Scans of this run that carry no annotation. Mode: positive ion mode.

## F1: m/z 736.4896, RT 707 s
{112.1292, 21};
{116.0218, 32};
{130.0552, 32};
{144.0172, 22};
{162.0286, 240};
{163.0338, 23};
{164.0280, 31};
{165.0976, 653};
{166.1015, 57};
{170.0344, 23};
{179.0559, 645};
{180.0573, 38};
{181.0512, 45};
{187.0617, 20};
{205.1291, 25};
{215.0581, 27};
{227.0670, 21};
{233.0688, 207};
{234.0756, 34};
{245.0741, 42};
{290.0947, 52};
{291.0775, 45};
{308.1045, 1000};
{309.1058, 188};
{310.1020, 65}

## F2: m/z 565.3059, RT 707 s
{124.9480, 21};
{127.0834, 21};
{152.0810, 24};
{155.0072, 22};
{188.0986, 21};
{201.0485, 21};
{214.1442, 23};
{229.0407, 23};
{232.0831, 25};
{277.1504, 22};
{365.3237, 21};
{365.4225, 25};
{424.8355, 22};
{461.3051, 27};
{493.3095, 27};
{502.1586, 21};
{506.2763, 25};
{506.2862, 27};
{506.3768, 31};
{507.2589, 66};
{508.2609, 46};
{519.0378, 23};
{533.2836, 51};
{534.2875, 35};
{535.2615, 68};
{537.2555, 24};
{538.4122, 21};
{565.3064, 1000}

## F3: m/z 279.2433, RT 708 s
{93.0730, 115};
{105.0752, 183};
{106.8657, 120};
{109.1019, 126};
{113.0684, 106};
{119.0967, 116};
{121.1085, 128};
{123.1194, 146};
{143.0084, 103};
{145.0241, 109};
{146.9719, 98};
{149.0289, 1000};
{149.1342, 106};
{150.0303, 187};
{156.8937, 115};
{159.0924, 98};
{175.1616, 115};
{181.0908, 126};
{195.1205, 183};
{200.0914, 104};
{205.0850, 106};
{213.0657, 96};
{222.1175, 123};
{240.1250, 113};
{244.8796, 108};
{247.1275, 99};
{259.1478, 108};
{266.2225, 99}

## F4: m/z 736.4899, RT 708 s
{116.0205, 21};
{130.0570, 40};
{144.0169, 31};
{162.0295, 208};
{165.0983, 578};
{166.1018, 78};
{170.0352, 32};
{179.0562, 749};
{180.0605, 69};
{181.0520, 40};
{205.1305, 37};
{215.0559, 27};
{233.0698, 221};
{234.0728, 24};
{245.0699, 53};
{290.0929, 34};
{291.0775, 74};
{308.1054, 1000};
{309.1091, 169};
{310.1060, 55}

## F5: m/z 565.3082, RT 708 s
{104.1099, 21};
{109.1134, 22};
{135.9710, 22};
{149.1024, 40};
{157.0884, 23};
{173.1056, 22};
{200.1679, 25};
{203.1846, 23};
{233.1631, 21};
{276.1281, 28};
{279.2517, 22};
{301.0984, 37};
{493.3197, 30};
{494.2889, 23};
{506.3017, 39};
{507.2629, 76};
{507.3421, 25};
{508.2650, 49};
{533.2780, 69};
{533.3484, 24};
{534.2845, 48};
{535.2486, 35};
{536.2636, 21};
{537.3810, 25};
{542.2534, 22};
{563.2381, 25};
{563.2957, 42};
{565.3081, 1000}

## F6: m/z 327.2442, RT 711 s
{95.0897, 93};
{107.0897, 96};
{109.1037, 141};
{118.9730, 96};
{131.0924, 93};
{133.1047, 88};
{145.1036, 98};
{155.9911, 103};
{165.0261, 91};
{165.1366, 89};
{166.1413, 105};
{171.1231, 99};
{178.1788, 99};
{181.1041, 96};
{181.1683, 89};
{192.8861, 95};
{199.1561, 88};
{205.2073, 99};
{208.2110, 99};
{219.8804, 98};
{230.1430, 122};
{251.1875, 92};
{264.1410, 101};
{295.0949, 99};
{304.8376, 95};
{309.1808, 92};
{325.2288, 93};
{327.2407, 1000}

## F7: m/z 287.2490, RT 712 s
{91.0596, 132};
{115.0610, 341};
{119.0867, 164};
{121.1062, 170};
{133.1095, 146};
{135.0833, 179};
{135.1212, 233};
{146.0800, 155};
{147.1213, 247};
{149.1027, 166};
{157.1093, 215};
{163.1540, 330};
{165.1002, 166};
{169.1101, 238};
{171.1190, 292};
{175.1181, 170};
{185.1348, 191};
{188.1233, 184};
{194.8715, 191};
{197.1386, 164};
{203.1525, 155};
{215.9001, 173};
{219.1824, 202};
{230.2153, 177};
{230.9035, 157};
{238.8897, 139};
{285.2378, 280};
{287.2501, 1000}

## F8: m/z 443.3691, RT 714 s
{54.0622, 42};
{97.0280, 35};
{97.1083, 40};
{105.0751, 40};
{121.1037, 63};
{130.1581, 35};
{135.1211, 73};
{143.0914, 41};
{143.1151, 34};
{146.0670, 56};
{149.1019, 1000};
{150.0725, 39};
{150.1053, 274};
{151.0847, 36};
{163.1543, 34};
{165.0975, 150};
{166.0979, 42};
{175.1561, 36};
{177.1003, 37};
{177.1691, 62};
{185.1847, 40};
{188.0738, 46};
{198.0969, 34};
{215.1573, 34};
{215.2098, 41};
{220.9603, 33};
{276.0921, 35};
{441.3272, 38}

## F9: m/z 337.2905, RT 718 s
{95.0925, 71};
{99.9286, 63};
{109.1057, 63};
{139.0064, 63};
{140.9916, 95};
{154.0004, 70};
{156.9971, 98};
{160.9848, 119};
{166.2017, 72};
{167.0022, 68};
{167.0228, 99};
{167.0459, 65};
{168.9809, 66};
{169.0260, 113};
{169.1334, 63};
{170.0264, 74};
{173.0009, 63};
{174.0966, 71};
{175.0052, 66};
{183.0046, 64};
{185.0189, 64};
{189.0163, 133};
{191.0040, 74};
{195.0297, 66};
{199.0120, 70};
{200.0143, 69};
{208.1239, 72};
{337.2876, 1000}

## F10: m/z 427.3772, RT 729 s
{109.1069, 55};
{133.1078, 54};
{135.0852, 50};
{135.1201, 59};
{137.1012, 89};
{149.1033, 140};
{150.1052, 47};
{151.1562, 46};
{163.1182, 124};
{165.0984, 1000};
{166.1014, 132};
{171.1240, 51};
{177.0971, 164};
{177.1321, 74};
{178.1017, 59};
{189.1002, 79};
{189.1375, 66};
{190.1045, 56};
{191.1152, 118};
{203.1161, 77};
{203.1499, 45};
{205.1327, 174};
{217.1313, 49};
{219.1484, 63};
{231.1448, 53};
{289.2331, 55};
{303.2406, 49};
{427.3757, 71}

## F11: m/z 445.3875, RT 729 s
{105.0745, 49};
{109.1080, 66};
{121.1067, 58};
{137.1011, 81};
{138.1094, 56};
{149.1027, 1000};
{150.1062, 146};
{157.1109, 48};
{163.1186, 93};
{165.0986, 855};
{166.1010, 174};
{173.1343, 49};
{177.0985, 126};
{177.1368, 48};
{189.0972, 104};
{189.1361, 50};
{191.1139, 150};
{199.1222, 84};
{203.1147, 148};
{203.1575, 50};
{205.1310, 179};
{219.1509, 75};
{231.1449, 48};
{232.1565, 65};
{269.2023, 45};
{400.3586, 46};
{428.3823, 63};
{443.3405, 46}

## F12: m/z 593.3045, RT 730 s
{175.0489, 22};
{196.0884, 22};
{221.1237, 22};
{221.1700, 22};
{231.1458, 22};
{235.1157, 28};
{245.9888, 23};
{277.2285, 29};
{278.1604, 24};
{283.9616, 26};
{302.1620, 22};
{337.2869, 99};
{337.3475, 23};
{350.1894, 32};
{439.4142, 25};
{442.9506, 31};
{470.2946, 28};
{475.2502, 39};
{489.2971, 55};
{490.2793, 31};
{517.2855, 24};
{520.2896, 24};
{533.2825, 45};
{534.2902, 114};
{579.6862, 22};
{591.4610, 27};
{591.5007, 22};
{593.3044, 1000}

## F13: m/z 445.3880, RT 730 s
{111.1213, 95};
{121.1060, 103};
{133.1081, 97};
{135.0909, 106};
{139.0804, 94};
{149.1022, 958};
{150.1070, 116};
{151.0779, 86};
{163.1202, 109};
{165.0988, 1000};
{166.1006, 184};
{170.0253, 64};
{175.1536, 77};
{177.0952, 224};
{187.1222, 69};
{189.0971, 82};
{191.1146, 215};
{203.1158, 178};
{204.1286, 84};
{204.1697, 62};
{205.1299, 242};
{206.1299, 104};
{245.1677, 77};
{257.2477, 70};
{261.1891, 72};
{289.2245, 75};
{399.2693, 62};
{443.2997, 70}

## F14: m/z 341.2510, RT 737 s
{116.9885, 360};
{121.1074, 272};
{131.0074, 338};
{133.0061, 243};
{157.0018, 356};
{160.9996, 298};
{167.0491, 356};
{173.0210, 529};
{177.0041, 233};
{185.0184, 447};
{186.0265, 408};
{187.0359, 1000};
{189.0138, 712};
{191.0295, 372};
{197.0592, 256};
{199.0103, 258};
{199.0368, 400};
{201.0560, 282};
{203.0298, 521};
{213.0271, 334};
{213.0537, 445};
{227.1053, 318};
{229.0831, 342};
{231.0819, 288};
{287.1180, 258};
{298.1205, 418};
{299.1334, 360};
{300.1286, 352}

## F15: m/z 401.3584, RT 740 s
{109.0703, 38};
{137.0657, 1000};
{138.0686, 98};
{139.0717, 21};
{149.1035, 36};
{151.0820, 46};
{163.0828, 114};
{177.0989, 295};
{178.1030, 32};
{191.1138, 115}

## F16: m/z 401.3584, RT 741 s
{109.0699, 69};
{135.0844, 27};
{137.0657, 1000};
{138.0701, 78};
{149.1037, 35};
{151.0813, 56};
{163.0817, 138};
{165.0980, 21};
{177.0985, 317};
{178.1028, 37};
{191.1141, 120}

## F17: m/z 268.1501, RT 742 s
{182.0947, 141};
{191.1159, 188};
{192.0863, 142};
{194.0935, 174};
{195.1011, 246};
{196.1067, 260};
{197.1132, 157};
{200.1251, 149};
{202.1084, 1000};
{203.1172, 228};
{204.1241, 318};
{208.1062, 203};
{209.1167, 501};
{210.1212, 625};
{211.1369, 218};
{215.0964, 152};
{216.1106, 573};
{217.0863, 144};
{219.1479, 245};
{223.1124, 188};
{223.1353, 183};
{224.1202, 394};
{224.1644, 146};
{238.1392, 583};
{239.1464, 206};
{245.1427, 161};
{259.1438, 137};
{264.1605, 164}

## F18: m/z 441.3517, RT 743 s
{48.9301, 106};
{121.1157, 106};
{123.0790, 105};
{147.1209, 104};
{149.1028, 232};
{158.0396, 615};
{158.1481, 134};
{159.0433, 256};
{160.0511, 125};
{160.8014, 101};
{163.1525, 129};
{165.1012, 175};
{177.1768, 187};
{185.0148, 128};
{185.8965, 102};
{191.0173, 112};
{219.1824, 240};
{220.1836, 132};
{229.0791, 108};
{272.1311, 128};
{305.2941, 290};
{316.1669, 178};
{317.1693, 126};
{333.1887, 126};
{354.3651, 118};
{357.7775, 101};
{399.2476, 109};
{441.3495, 1000}

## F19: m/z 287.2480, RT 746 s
{107.0561, 112};
{121.0685, 114};
{133.1045, 172};
{135.1228, 162};
{145.1073, 161};
{151.1182, 173};
{161.1382, 130};
{171.1213, 208};
{172.1223, 126};
{173.1380, 242};
{175.1508, 257};
{181.1052, 115};
{185.1396, 144};
{192.8812, 167};
{194.8786, 195};
{201.0694, 139};
{201.1703, 134};
{213.1702, 232};
{217.1563, 119};
{228.1965, 115};
{228.9085, 181};
{231.1841, 175};
{244.8947, 119};
{245.8880, 114};
{269.2434, 126};
{271.2601, 158};
{285.2266, 204};
{287.2446, 1000}

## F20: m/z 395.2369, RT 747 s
{116.9866, 224};
{131.0053, 226};
{143.0036, 364};
{155.0428, 228};
{156.9863, 297};
{157.0219, 274};
{159.0010, 875};
{167.0432, 393};
{171.0023, 462};
{173.0172, 743};
{174.9986, 1000};
{175.0466, 205};
{176.9922, 342};
{181.0580, 194};
{184.9953, 479};
{185.0181, 591};
{186.9905, 231};
{187.0137, 206};
{187.0328, 310};
{189.0136, 593};
{191.0118, 253};
{191.0251, 224};
{199.0098, 275};
{199.0300, 328};
{209.0882, 265};
{313.1798, 372};
{331.1902, 451};
{367.2144, 233}

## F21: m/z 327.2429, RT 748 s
{91.0589, 113};
{119.0878, 113};
{121.1072, 121};
{125.9028, 119};
{131.1078, 168};
{139.1186, 122};
{141.1342, 229};
{163.8738, 122};
{170.0144, 113};
{172.0788, 126};
{175.1456, 137};
{182.1702, 117};
{189.1196, 121};
{210.8940, 113};
{215.8928, 117};
{217.2120, 154};
{228.9081, 124};
{230.0674, 133};
{233.9051, 172};
{236.2165, 117};
{245.2464, 179};
{253.2719, 166};
{253.9202, 128};
{258.9075, 132};
{263.2448, 139};
{308.0980, 122};
{325.2281, 203};
{327.2430, 1000}

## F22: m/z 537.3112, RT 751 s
{433.2223, 6};
{434.2661, 6};
{435.2408, 15};
{435.2734, 17};
{436.2790, 15};
{437.2891, 31};
{438.2931, 18};
{447.2397, 13};
{449.2539, 33};
{450.2589, 13};
{463.2721, 15};
{463.3054, 8};
{464.2792, 8};
{465.3187, 8};
{506.2525, 6};
{507.2961, 26};
{508.2718, 28};
{509.3143, 73};
{510.3176, 26};
{511.3183, 6};
{520.2706, 6};
{535.2952, 229};
{537.3120, 1000}

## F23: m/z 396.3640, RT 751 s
{116.9763, 353};
{118.9820, 345};
{131.0088, 376};
{153.0022, 285};
{153.0225, 269};
{156.9896, 300};
{159.0029, 360};
{160.9958, 481};
{162.9974, 376};
{167.0414, 407};
{171.0028, 766};
{173.0184, 770};
{174.9970, 1000};
{176.0057, 306};
{176.9970, 384};
{184.9929, 324};
{185.0181, 580};
{189.0138, 674};
{191.0078, 702};
{195.0758, 636};
{199.0105, 754};
{199.0343, 326};
{203.0293, 291};
{209.0925, 331};
{313.1761, 393};
{331.1942, 281};
{332.1952, 518};
{349.2039, 378}

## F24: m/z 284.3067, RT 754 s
{93.0747, 56};
{102.0958, 145};
{115.9696, 74};
{116.1109, 49};
{116.9785, 77};
{123.1191, 61};
{131.0917, 57};
{135.1220, 89};
{147.1208, 66};
{149.1357, 57};
{159.1233, 48};
{167.1506, 51};
{172.1787, 52};
{191.1851, 52};
{192.8780, 67};
{194.8759, 52};
{195.1839, 56};
{202.8719, 65};
{203.1530, 66};
{210.8889, 109};
{220.8816, 128};
{228.9059, 80};
{231.1885, 45};
{233.9074, 48};
{238.8923, 56};
{242.1184, 45};
{248.2594, 46};
{284.3058, 1000}

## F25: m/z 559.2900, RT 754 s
{109.1066, 152};
{158.9692, 162};
{159.9884, 182};
{162.9005, 130};
{167.0414, 139};
{191.1476, 145};
{194.0774, 135};
{216.1204, 165};
{239.0937, 126};
{294.9407, 126};
{300.0836, 128};
{301.2079, 152};
{305.1147, 139};
{313.0229, 130};
{325.1697, 124};
{325.2414, 130};
{337.2958, 139};
{367.1907, 128};
{464.0833, 132};
{474.1429, 205};
{500.1597, 169};
{515.2801, 154};
{517.2538, 137};
{541.2744, 182};
{542.3109, 132};
{557.2754, 259};
{557.4039, 137};
{559.2922, 1000}

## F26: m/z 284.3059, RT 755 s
{91.0597, 83};
{115.9707, 169};
{116.1123, 141};
{123.0837, 91};
{131.0074, 112};
{135.0512, 113};
{139.1201, 100};
{156.1049, 90};
{157.1040, 108};
{163.1501, 90};
{173.1400, 86};
{174.0867, 89};
{192.8808, 199};
{194.8756, 132};
{201.0641, 128};
{202.0639, 90};
{203.1475, 114};
{210.8937, 124};
{215.8961, 110};
{217.8877, 112};
{227.1876, 84};
{230.8840, 99};
{238.8867, 97};
{241.2066, 98};
{243.8905, 107};
{243.9833, 90};
{247.2455, 87};
{284.3042, 1000}

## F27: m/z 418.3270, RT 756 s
{97.1023, 63};
{137.0657, 134};
{151.0819, 1000};
{152.0848, 177};
{155.8046, 51};
{159.0995, 54};
{159.1245, 70};
{161.1412, 71};
{164.0855, 103};
{173.1362, 93};
{175.0793, 69};
{177.0987, 92};
{189.0943, 58};
{191.1145, 181};
{192.1175, 105};
{217.1296, 74};
{220.1312, 63};
{255.2212, 62};
{256.2347, 61};
{271.8589, 61};
{273.2285, 108};
{274.2379, 86};
{296.1562, 66};
{317.3031, 59};
{343.2356, 74};
{370.3128, 61};
{386.3002, 71};
{418.3302, 155}

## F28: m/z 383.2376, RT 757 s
{93.0765, 114};
{95.0897, 107};
{99.0510, 105};
{109.0835, 110};
{126.9721, 121};
{133.0001, 102};
{135.0028, 107};
{140.1647, 130};
{142.1319, 251};
{145.1096, 102};
{146.9987, 107};
{149.1391, 174};
{174.9925, 129};
{184.1801, 157};
{185.0141, 166};
{187.0172, 111};
{196.0815, 100};
{199.0341, 114};
{203.0339, 176};
{240.2379, 100};
{241.0475, 110};
{257.1059, 160};
{279.1168, 103};
{284.2512, 105};
{303.3133, 157};
{321.3309, 229};
{338.3510, 155};
{383.2382, 1000}

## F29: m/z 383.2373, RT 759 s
{114.0948, 98};
{114.9963, 69};
{131.0058, 71};
{133.0014, 79};
{135.1299, 88};
{145.0056, 82};
{150.9931, 98};
{153.0353, 81};
{158.0179, 70};
{172.9934, 134};
{176.9929, 152};
{182.0595, 81};
{184.9971, 108};
{185.0189, 141};
{186.0215, 91};
{187.0141, 69};
{189.0113, 79};
{191.0108, 92};
{201.0285, 192};
{202.0250, 74};
{203.0244, 71};
{205.0231, 88};
{241.0624, 87};
{279.2785, 78};
{335.1445, 66};
{338.3561, 98};
{341.1948, 65};
{383.2356, 1000}

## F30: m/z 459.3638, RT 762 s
{119.0933, 36};
{135.1274, 22};
{137.1013, 83};
{145.1060, 28};
{149.1020, 48};
{159.1278, 25};
{163.1174, 37};
{164.0881, 42};
{165.0970, 1000};
{166.0984, 118};
{175.1190, 21};
{176.1146, 30};
{177.0983, 54};
{187.1505, 27};
{191.1129, 67};
{193.1293, 25};
{199.1170, 31};
{201.1353, 23};
{203.1130, 59};
{203.1499, 28};
{205.1303, 137};
{206.1320, 33};
{231.1460, 47};
{261.9055, 23};
{273.1963, 24};
{413.3562, 73};
{443.3866, 37};
{443.4491, 23}

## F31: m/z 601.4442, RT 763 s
{119.0883, 333};
{137.1059, 350};
{145.1076, 571};
{149.1057, 198};
{151.0802, 210};
{159.1231, 310};
{161.0984, 245};
{161.1367, 317};
{165.0966, 844};
{181.1310, 286};
{183.1244, 270};
{187.1571, 207};
{203.1494, 417};
{211.1537, 198};
{219.1480, 232};
{221.1629, 1000};
{222.1670, 214};
{234.1724, 203};
{298.1975, 217};
{300.2187, 257};
{312.2212, 198};
{325.2298, 293};
{340.2502, 580};
{341.2579, 270};
{352.2554, 335};
{353.2622, 219};
{440.3083, 235};
{599.4481, 225}

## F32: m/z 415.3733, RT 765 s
{123.0849, 74};
{135.0867, 25};
{151.0814, 1000};
{152.0842, 124};
{163.1190, 30};
{165.0977, 29};
{173.1051, 21};
{177.0977, 70};
{178.1008, 22};
{191.1136, 228};
{192.1174, 43};
{205.1295, 76};
{219.1461, 26}

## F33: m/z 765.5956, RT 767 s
{46.0620, 69};
{149.1353, 83};
{159.1245, 65};
{175.1189, 76};
{201.1694, 65};
{215.1893, 106};
{243.2245, 70};
{245.1650, 104};
{247.1784, 196};
{255.0736, 67};
{259.1917, 67};
{264.2536, 67};
{309.2706, 286};
{309.3163, 94};
{310.2761, 165};
{319.2616, 66};
{337.2690, 180};
{355.2786, 1000};
{355.3398, 94};
{356.2837, 224};
{357.2941, 859};
{358.2979, 252};
{361.1665, 65};
{373.2900, 368};
{374.2895, 77};
{729.5673, 292};
{730.5850, 79};
{731.5793, 105}

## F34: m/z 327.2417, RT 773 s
{107.0892, 91};
{110.1083, 91};
{111.0855, 94};
{117.9706, 122};
{137.1405, 104};
{143.9600, 89};
{148.0708, 126};
{149.0314, 95};
{153.1606, 106};
{163.1639, 107};
{167.0795, 109};
{177.1710, 89};
{188.0160, 95};
{197.1373, 88};
{205.1977, 88};
{211.0822, 106};
{212.8835, 97};
{215.8982, 116};
{217.8904, 115};
{220.8776, 164};
{224.8710, 95};
{230.8731, 134};
{232.8819, 95};
{252.9124, 106};
{262.9005, 100};
{275.2899, 168};
{325.2282, 128};
{327.2427, 1000}

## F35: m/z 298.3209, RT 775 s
{91.0622, 152};
{93.0763, 122};
{97.0687, 122};
{116.1131, 147};
{117.9685, 133};
{122.1084, 149};
{125.9691, 164};
{135.1277, 122};
{136.1205, 141};
{144.9562, 128};
{144.9969, 139};
{150.9961, 130};
{151.1512, 133};
{163.1674, 141};
{165.1044, 135};
{169.1103, 130};
{171.0831, 130};
{172.1012, 126};
{177.1339, 145};
{213.9189, 124};
{235.8977, 139};
{236.1695, 124};
{244.1477, 128};
{249.9118, 135};
{281.0525, 139};
{290.1221, 139};
{292.1470, 141};
{298.3217, 1000}

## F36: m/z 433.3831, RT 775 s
{135.0872, 32};
{143.0931, 51};
{149.1020, 43};
{150.0688, 42};
{151.0809, 1000};
{152.0851, 93};
{164.0901, 74};
{165.0482, 31};
{165.0972, 679};
{166.0997, 193};
{167.0983, 39};
{175.1226, 38};
{175.1605, 32};
{177.0968, 38};
{188.1102, 37};
{189.0941, 44};
{190.1001, 32};
{191.1142, 175};
{192.1113, 30};
{203.1127, 54};
{203.1490, 35};
{205.1277, 133};
{216.1505, 56};
{243.1796, 40};
{304.1976, 34};
{313.1754, 45};
{399.3086, 36};
{433.3805, 69}

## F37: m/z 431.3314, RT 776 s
{95.0889, 67};
{122.0763, 72};
{135.0858, 52};
{136.1228, 57};
{137.1007, 150};
{149.1010, 51};
{149.1358, 50};
{150.0694, 54};
{151.0808, 422};
{152.0836, 51};
{163.1207, 49};
{163.1582, 81};
{164.0874, 83};
{164.1161, 64};
{165.0971, 1000};
{166.0984, 143};
{167.0737, 78};
{175.1527, 56};
{177.0943, 60};
{188.1141, 53};
{191.1123, 143};
{201.1408, 52};
{201.1686, 50};
{203.1144, 82};
{205.1283, 151};
{231.1423, 52};
{400.3123, 84};
{431.3367, 51}

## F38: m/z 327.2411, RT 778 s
{107.0870, 87};
{117.9662, 120};
{119.0914, 87};
{125.1005, 111};
{127.0803, 81};
{127.9220, 99};
{156.9873, 80};
{158.1201, 87};
{172.0516, 104};
{180.1733, 90};
{205.1833, 101};
{207.0125, 80};
{211.0763, 89};
{217.8879, 81};
{219.0457, 80};
{220.8764, 144};
{222.8732, 93};
{230.1597, 95};
{230.8962, 85};
{233.9060, 150};
{235.1472, 86};
{238.8856, 87};
{245.2016, 86};
{251.9123, 124};
{252.9343, 86};
{261.9045, 138};
{263.9198, 136};
{327.2410, 1000}

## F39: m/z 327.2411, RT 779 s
{107.0911, 80};
{109.1082, 84};
{124.0880, 135};
{145.0256, 87};
{147.0456, 82};
{153.0055, 97};
{158.0800, 92};
{158.1100, 88};
{169.0300, 79};
{175.8820, 87};
{196.0755, 84};
{197.0118, 78};
{203.8642, 80};
{204.8544, 131};
{210.8994, 79};
{215.8972, 159};
{217.8929, 106};
{221.0773, 82};
{223.0294, 79};
{225.0764, 99};
{227.2077, 80};
{232.9029, 83};
{233.9096, 124};
{242.9284, 85};
{246.8977, 89};
{261.9000, 85};
{308.2253, 84};
{327.2395, 1000}

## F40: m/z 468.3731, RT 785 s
{110.1300, 54};
{126.8428, 59};
{151.1205, 63};
{155.0481, 65};
{156.1590, 53};
{165.1005, 88};
{166.1047, 62};
{171.0830, 56};
{185.9906, 67};
{186.0712, 166};
{187.0810, 110};
{203.0334, 53};
{204.0863, 63};
{263.0742, 54};
{265.1353, 58};
{287.0658, 63};
{289.2321, 56};
{305.2932, 248};
{306.1558, 54};
{339.1916, 73};
{388.8371, 55};
{403.2277, 63};
{403.8426, 59};
{411.9480, 59};
{455.2933, 64};
{466.3449, 55};
{466.5558, 86};
{468.3744, 1000}

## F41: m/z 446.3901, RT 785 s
{109.1048, 33};
{136.0960, 27};
{136.1203, 25};
{137.1009, 68};
{149.1002, 87};
{163.1173, 71};
{164.0883, 208};
{165.0966, 1000};
{166.1002, 112};
{175.1133, 36};
{177.0979, 86};
{187.1182, 33};
{189.0965, 84};
{189.1302, 26};
{190.1036, 49};
{191.1133, 96};
{203.1130, 81};
{203.1493, 66};
{205.1313, 127};
{217.1279, 35};
{219.1456, 69};
{231.1484, 26};
{289.2302, 37};
{399.3356, 29};
{427.3758, 33};
{428.3802, 285};
{429.3824, 105};
{430.3810, 28}

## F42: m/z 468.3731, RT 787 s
{106.0812, 75};
{164.0988, 69};
{165.0954, 60};
{171.0073, 81};
{175.0101, 61};
{186.0693, 271};
{188.0893, 68};
{189.0115, 62};
{191.1794, 63};
{193.1606, 62};
{227.1183, 66};
{241.1250, 62};
{251.1601, 67};
{259.0719, 65};
{266.0937, 62};
{280.9851, 69};
{305.2911, 146};
{305.3628, 81};
{306.2924, 113};
{309.2690, 67};
{345.1660, 64};
{363.0292, 66};
{449.4665, 61};
{463.0531, 66};
{466.3512, 106};
{466.3910, 61};
{466.7357, 67};
{468.3741, 1000}

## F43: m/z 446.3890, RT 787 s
{111.1191, 41};
{131.0886, 36};
{135.0902, 47};
{137.1006, 38};
{144.0470, 47};
{149.1011, 129};
{150.1054, 38};
{151.0812, 37};
{151.1492, 45};
{163.1152, 56};
{164.0882, 189};
{165.0964, 1000};
{166.0991, 108};
{171.1234, 37};
{177.0981, 76};
{178.1080, 42};
{191.1132, 71};
{201.1324, 47};
{202.1315, 48};
{203.1131, 72};
{203.1472, 54};
{205.1281, 177};
{219.1462, 59};
{233.1633, 51};
{427.3719, 81};
{428.3812, 358};
{429.3799, 69};
{446.3954, 42}

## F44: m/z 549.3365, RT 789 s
{101.0745, 61};
{123.0850, 61};
{147.1198, 70};
{184.8924, 122};
{213.1366, 59};
{226.1773, 59};
{239.0547, 66};
{254.9542, 60};
{259.1067, 62};
{260.9818, 70};
{277.8280, 74};
{325.2426, 134};
{325.3498, 65};
{326.1279, 70};
{326.1339, 63};
{326.2505, 101};
{334.0771, 66};
{393.3248, 63};
{428.2959, 73};
{432.7255, 66};
{441.8285, 60};
{486.7629, 64};
{531.4506, 62};
{534.3243, 63};
{537.5027, 67};
{546.4246, 60};
{547.4042, 90};
{549.3373, 1000}

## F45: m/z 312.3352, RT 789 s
{96.0701, 77};
{96.0896, 68};
{116.9898, 116};
{123.1203, 81};
{125.1066, 71};
{128.1126, 73};
{130.1229, 79};
{135.1175, 67};
{139.0014, 68};
{142.1337, 105};
{153.0123, 68};
{154.0714, 104};
{156.1313, 70};
{173.0013, 70};
{177.2151, 92};
{186.2313, 90};
{188.8855, 70};
{201.1366, 69};
{213.1772, 69};
{214.2233, 71};
{218.8801, 71};
{226.1205, 73};
{229.2398, 70};
{239.0916, 82};
{253.1071, 69};
{284.2896, 104};
{310.3192, 121};
{312.3358, 1000}

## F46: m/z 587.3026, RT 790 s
{135.0805, 22};
{143.0868, 26};
{183.1260, 29};
{225.1757, 33};
{239.1250, 20};
{271.1486, 32};
{272.1569, 27};
{286.1397, 59};
{288.1561, 40};
{297.1408, 25};
{299.1480, 1000};
{300.1516, 172};
{301.1624, 126};
{302.1676, 60}

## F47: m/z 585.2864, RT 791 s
{211.0922, 30};
{213.1061, 21};
{221.1584, 23};
{227.1235, 50};
{269.1136, 39};
{271.1164, 31};
{271.1553, 31};
{284.1236, 21};
{285.1302, 22};
{286.1394, 237};
{287.1426, 55};
{288.1510, 43};
{297.1316, 52};
{298.1393, 20};
{299.1473, 1000};
{300.1498, 246};
{301.1601, 85};
{583.2696, 35};
{585.2872, 31}

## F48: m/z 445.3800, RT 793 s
{109.1070, 32};
{135.0833, 22};
{137.1004, 73};
{139.0804, 22};
{149.0979, 55};
{151.0792, 21};
{159.0874, 22};
{163.1170, 55};
{164.0864, 85};
{165.0950, 1000};
{166.0993, 84};
{177.0950, 77};
{179.1086, 26};
{188.1153, 25};
{189.0977, 39};
{189.1310, 24};
{191.1127, 118};
{192.1120, 26};
{202.1017, 20};
{203.1111, 43};
{203.1456, 26};
{205.1273, 116};
{217.1288, 23};
{219.1452, 29};
{231.1425, 52};
{427.3684, 29};
{428.3763, 61};
{429.3781, 46}

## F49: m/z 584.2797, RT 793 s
{157.1044, 22};
{163.1192, 20};
{197.1397, 26};
{199.1167, 21};
{208.1497, 22};
{227.1237, 62};
{239.1313, 26};
{241.1348, 24};
{253.1401, 31};
{269.1154, 27};
{271.1145, 33};
{271.1470, 44};
{284.1252, 29};
{286.1391, 209};
{287.1412, 32};
{297.1324, 67};
{298.1377, 29};
{299.1470, 1000};
{300.1515, 263};
{301.1585, 93};
{504.3751, 22};
{511.2413, 23};
{523.2465, 22};
{584.2814, 45}

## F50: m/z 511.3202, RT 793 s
{164.9752, 48};
{166.8931, 51};
{170.0381, 57};
{177.0520, 57};
{191.0643, 45};
{215.0409, 1000};
{216.0419, 113};
{216.0739, 66};
{217.0385, 65};
{221.1262, 60};
{228.2378, 54};
{256.2721, 104};
{257.2709, 73};
{283.1868, 75};
{283.2726, 126};
{284.2750, 51};
{301.1828, 47};
{315.0620, 51};
{315.2737, 48};
{335.0720, 51};
{347.2092, 48};
{451.3434, 70};
{465.5217, 49};
{468.3755, 83};
{469.3762, 53};
{470.3735, 57};
{509.3706, 63};
{511.3187, 335}

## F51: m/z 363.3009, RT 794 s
{99.1373, 31};
{107.0909, 34};
{109.0675, 143};
{109.1062, 30};
{121.1057, 52};
{121.9078, 29};
{123.0848, 256};
{133.1030, 46};
{135.0864, 24};
{137.1062, 52};
{137.1350, 36};
{143.0913, 31};
{145.1065, 33};
{149.1364, 34};
{151.1177, 43};
{161.1374, 65};
{164.1117, 25};
{165.1321, 38};
{177.1434, 32};
{179.1480, 1000};
{179.1970, 25};
{180.1497, 125};
{183.1462, 25};
{193.1627, 57};
{207.1803, 28};
{307.2356, 73};
{331.2714, 57};
{363.2998, 296}

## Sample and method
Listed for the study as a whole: Homo sapiens, Rattus norvegicus
MS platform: maXis
Preparation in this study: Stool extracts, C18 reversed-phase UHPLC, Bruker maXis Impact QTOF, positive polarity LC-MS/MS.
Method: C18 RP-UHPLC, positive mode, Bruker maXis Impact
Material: stool
Project: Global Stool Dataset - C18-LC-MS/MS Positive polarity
